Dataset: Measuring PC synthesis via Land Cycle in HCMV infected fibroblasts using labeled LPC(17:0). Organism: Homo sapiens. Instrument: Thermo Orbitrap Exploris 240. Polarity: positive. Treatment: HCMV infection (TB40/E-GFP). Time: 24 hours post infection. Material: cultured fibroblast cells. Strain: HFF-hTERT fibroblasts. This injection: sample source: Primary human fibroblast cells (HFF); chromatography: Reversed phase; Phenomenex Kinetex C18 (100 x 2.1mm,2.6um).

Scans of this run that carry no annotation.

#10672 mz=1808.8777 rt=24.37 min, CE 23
intense (> 50 %):
153.6920 169.4295 212.8163 233.4577 992.6194 1159.3407 1721.6779

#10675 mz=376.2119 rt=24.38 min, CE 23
intense (> 50 %):
85.0180 99.9173 148.9075 228.9665 234.2344 288.9714 360.1500
moderate (15–50 %):
71.0505 142.9569

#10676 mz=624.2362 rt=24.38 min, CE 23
intense (> 50 %):
84.5408 94.1951 202.0896 228.9677 428.6759
moderate (15–50 %):
92.7889 113.7260 114.6791 142.5124 150.2662 150.3242

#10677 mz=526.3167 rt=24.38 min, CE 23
intense (> 50 %):
80.0630 97.9557 228.9675 230.9378
moderate (15–50 %):
75.8808 229.9066 295.9272 374.1100

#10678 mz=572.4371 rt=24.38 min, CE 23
intense (> 50 %):
124.9816 177.8242 267.9352 390.1884 544.4922 548.5486

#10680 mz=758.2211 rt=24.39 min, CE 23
intense (> 50 %):
299.0618 429.0889
moderate (15–50 %):
239.0954 281.0507 355.0707 359.0284 415.0372 503.1084
faint (≤ 15 %):
80.9479 149.0454 158.1668 167.0555 202.0892 221.0849 225.0427 228.9627 265.1553 281.0684 295.1027 341.0188 438.7456 530.0370 640.3619 758.2227

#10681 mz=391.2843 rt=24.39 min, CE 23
intense (> 50 %):
228.9713
moderate (15–50 %):
91.9982 156.8423 157.8117 228.9561 247.0565 345.7833

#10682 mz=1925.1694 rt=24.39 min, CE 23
intense (> 50 %):
170.0432 202.0895 609.6221 772.7241 945.1464 1407.8915 1413.3492
moderate (15–50 %):
266.7185 375.0847

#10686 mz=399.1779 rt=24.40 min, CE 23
intense (> 50 %):
399.1776
faint (≤ 15 %):
73.9059 80.1075 228.9702 237.8313 238.2452

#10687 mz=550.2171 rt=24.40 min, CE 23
intense (> 50 %):
180.8569 202.0893 283.7009 309.7753 335.8847
moderate (15–50 %):
64.8964 65.8893

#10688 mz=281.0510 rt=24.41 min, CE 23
intense (> 50 %):
228.9625
moderate (15–50 %):
112.1341 281.0510

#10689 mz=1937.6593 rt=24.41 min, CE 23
intense (> 50 %):
153.0692 202.0893 246.9703 378.9082 616.4110 756.3029 866.9432 871.0528 1596.0483
